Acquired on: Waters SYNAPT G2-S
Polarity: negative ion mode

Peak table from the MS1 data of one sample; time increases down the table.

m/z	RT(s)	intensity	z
785.218	398	1.5e3	-
534.248	398	1.3e3	1
664.207	398	1.2e3	-
778.198	398	9.9e2	1
624.279	398	7.9e2	1
550.215	398	7.8e2	-
265.108	398	7.4e2	-
1183.496	398	7.0e2	-
1185.505	398	6.4e2	-
566.188	398	5.6e2	-
914.173	398	4.1e2	-
852.202	399	2.4e3	1
325.129	399	8.7e2	-
349.201	399	7.5e2	-
774.188	399	6.8e2	-
638.211	399	6.2e2	1
544.285	399	6.2e2	-
988.174	399	5.3e2	1
375.166	399	4.4e2	-
513.214	399	4.1e2	-
186.113	400	1.3e3	-
368.170	400	9.6e2	-
706.201	400	5.4e2	-
513.397	400	4.4e2	-
398.868	400	4.3e2	-
566.275	401	3.2e3	1
130.967	401	2.2e3	-
315.099	401	1.5e3	-
490.225	401	6.4e2	-
269.140	401	5.3e2	-
634.265	401	4.9e2	-
260.093	402	2.1e3	-
642.224	402	1.8e3	1
301.120	402	1.8e3	-
328.080	402	8.1e2	-
1116.514	402	7.9e2	-
597.248	402	7.8e2	-
513.180	402	5.4e2	-
784.215	403	4.5e3	-
570.226	403	3.2e3	-
572.225	403	1.4e3	-
710.211	403	1.3e3	-
513.226	403	1.1e3	-
513.331	403	7.9e2	-
513.417	403	6.5e2	-
846.184	403	6.3e2	1
612.193	403	6.2e2	-
540.285	403	6.2e2	-
380.172	403	4.4e2	-
511.254	405	3.4e3	-
224.093	405	2.2e3	-
171.103	405	1.3e3	-
579.242	405	9.7e2	-
537.307	405	7.3e2	-
255.114	405	6.6e2	-
246.075	405	6.5e2	-
134.061	406	2.6e3	-
139.113	406	2.5e3	-
417.074	406	2.0e3	-
485.062	406	1.6e3	-
409.259	406	1.3e3	-
178.051	406	1.2e3	-
169.124	406	1.1e3	-
273.062	406	9.0e2	-
650.258	406	7.2e2	-
193.089	406	5.3e2	-
333.125	406	4.8e2	-
363.179	406	4.2e2	-
257.082	407	3.0e3	1
610.265	407	1.7e3	1
325.126	407	1.7e3	-
349.088	407	1.6e3	-
553.048	407	1.2e3	-
297.065	407	9.9e2	-
239.090	407	9.0e2	-
283.061	408	2.1e3	-
384.935	408	1.4e3	-
427.070	408	7.0e2	-
687.258	408	5.2e2	1
248.960	409	3.9e3	1
663.336	409	2.8e3	-
876.407	409	2.0e3	-
242.944	409	1.8e3	-
361.141	409	1.7e3	1
309.101	409	1.6e3	-
530.261	409	1.6e3	1
378.918	409	1.3e3	-
452.921	409	1.2e3	-
912.385	409	9.4e2	-
520.909	409	7.7e2	-
338.162	409	6.8e2	-
731.325	409	6.3e2	-
588.896	409	5.5e2	-
487.308	409	5.0e2	-
679.328	409	4.4e2	-
518.872	409	4.3e2	-
524.268	409	4.2e2	-
335.101	410	2.4e3	-
333.170	410	1.2e3	-
285.125	410	5.5e2	-
